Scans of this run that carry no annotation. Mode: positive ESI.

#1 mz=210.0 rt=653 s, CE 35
Mz 192.9 Int 100; Mz 175.0 Int 8; Mz 193.9 Int 6

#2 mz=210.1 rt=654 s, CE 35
Mz 192.9 Int 100; Mz 174.9 Int 8; Mz 194.1 Int 5

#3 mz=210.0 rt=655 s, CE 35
Mz 193.0 Int 100; Mz 174.9 Int 7; Mz 194.1 Int 4

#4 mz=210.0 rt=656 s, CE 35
Mz 192.9 Int 100; Mz 175.0 Int 8; Mz 193.9 Int 5

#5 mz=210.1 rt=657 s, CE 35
Mz 192.9 Int 100; Mz 174.9 Int 8; Mz 194.0 Int 6

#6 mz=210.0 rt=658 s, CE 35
Mz 192.9 Int 100; Mz 175.0 Int 7; Mz 194.0 Int 5

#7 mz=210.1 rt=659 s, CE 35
Mz 192.9 Int 100; Mz 174.9 Int 9; Mz 194.0 Int 7

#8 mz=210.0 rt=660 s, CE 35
Mz 192.9 Int 100; Mz 175.0 Int 7; Mz 194.0 Int 5

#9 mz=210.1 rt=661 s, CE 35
Mz 192.9 Int 100; Mz 174.9 Int 7; Mz 193.9 Int 5

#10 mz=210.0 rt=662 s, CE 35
Mz 192.9 Int 100; Mz 175.0 Int 8; Mz 193.9 Int 5

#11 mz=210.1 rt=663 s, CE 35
Mz 192.9 Int 100; Mz 175.0 Int 7; Mz 193.9 Int 5

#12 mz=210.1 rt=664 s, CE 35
Mz 192.9 Int 100; Mz 175.0 Int 7; Mz 194.0 Int 5

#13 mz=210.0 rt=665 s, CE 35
Mz 193.0 Int 100; Mz 174.9 Int 8; Mz 194.1 Int 5

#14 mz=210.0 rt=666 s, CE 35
Mz 192.9 Int 100; Mz 174.9 Int 7; Mz 193.9 Int 4

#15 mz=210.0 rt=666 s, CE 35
Mz 192.9 Int 100; Mz 175.0 Int 7; Mz 193.9 Int 4

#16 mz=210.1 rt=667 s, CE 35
Mz 192.9 Int 100; Mz 174.9 Int 7; Mz 193.9 Int 5

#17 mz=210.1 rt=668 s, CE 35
Mz 192.9 Int 100; Mz 175.0 Int 8; Mz 194.0 Int 6

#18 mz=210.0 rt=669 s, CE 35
Mz 192.9 Int 100; Mz 174.9 Int 8; Mz 193.9 Int 5

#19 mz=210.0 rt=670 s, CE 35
Mz 193.0 Int 100; Mz 175.0 Int 8; Mz 194.1 Int 5

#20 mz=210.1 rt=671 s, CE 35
Mz 192.9 Int 100; Mz 174.9 Int 8; Mz 194.0 Int 5

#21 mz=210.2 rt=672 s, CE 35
Mz 192.9 Int 100; Mz 175.0 Int 8; Mz 193.9 Int 5

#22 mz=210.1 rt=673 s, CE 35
Mz 192.9 Int 100; Mz 174.9 Int 8; Mz 193.9 Int 4

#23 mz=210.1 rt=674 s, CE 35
Mz 193.0 Int 100; Mz 175.0 Int 8; Mz 194.1 Int 5

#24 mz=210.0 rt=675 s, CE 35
Mz 192.9 Int 100; Mz 174.9 Int 7; Mz 194.0 Int 5

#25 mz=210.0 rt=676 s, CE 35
Mz 192.9 Int 100; Mz 174.9 Int 8; Mz 194.0 Int 6

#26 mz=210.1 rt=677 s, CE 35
Mz 192.9 Int 100; Mz 175.0 Int 8; Mz 193.9 Int 5

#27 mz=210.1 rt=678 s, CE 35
Mz 192.9 Int 100; Mz 174.9 Int 8; Mz 194.0 Int 5

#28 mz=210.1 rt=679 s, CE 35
Mz 192.9 Int 100; Mz 175.0 Int 9; Mz 194.0 Int 6

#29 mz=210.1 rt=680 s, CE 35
Mz 192.9 Int 100; Mz 175.0 Int 8; Mz 193.9 Int 6

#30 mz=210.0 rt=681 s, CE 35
Mz 192.9 Int 100; Mz 175.0 Int 8; Mz 193.9 Int 4

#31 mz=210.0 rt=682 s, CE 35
Mz 192.9 Int 100; Mz 174.9 Int 8; Mz 193.9 Int 5

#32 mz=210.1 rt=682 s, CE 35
Mz 192.9 Int 100; Mz 175.0 Int 7; Mz 194.0 Int 5

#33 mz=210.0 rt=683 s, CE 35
Mz 192.9 Int 100; Mz 175.0 Int 7; Mz 193.9 Int 5

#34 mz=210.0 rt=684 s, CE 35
Mz 192.9 Int 100; Mz 174.9 Int 8; Mz 194.0 Int 5

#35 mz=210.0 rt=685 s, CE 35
Mz 192.9 Int 100; Mz 174.9 Int 8; Mz 193.9 Int 4

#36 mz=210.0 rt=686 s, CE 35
Mz 192.9 Int 100; Mz 175.0 Int 7; Mz 194.0 Int 5

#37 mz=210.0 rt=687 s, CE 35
Mz 192.9 Int 100; Mz 175.0 Int 7; Mz 193.9 Int 6

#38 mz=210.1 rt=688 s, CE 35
Mz 192.9 Int 100; Mz 175.1 Int 8; Mz 194.0 Int 6

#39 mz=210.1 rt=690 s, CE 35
Mz 193.0 Int 100; Mz 175.0 Int 7; Mz 194.0 Int 5

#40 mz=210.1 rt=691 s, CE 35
Mz 192.9 Int 100; Mz 175.0 Int 8; Mz 194.0 Int 6

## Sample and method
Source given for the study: Lotus japonicus
Instrument: LTQ-FT (Thermo Fisher Scientific)
Run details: organism: Lotus japonicus; tissue: leaf; ecotype: MG-20
Study: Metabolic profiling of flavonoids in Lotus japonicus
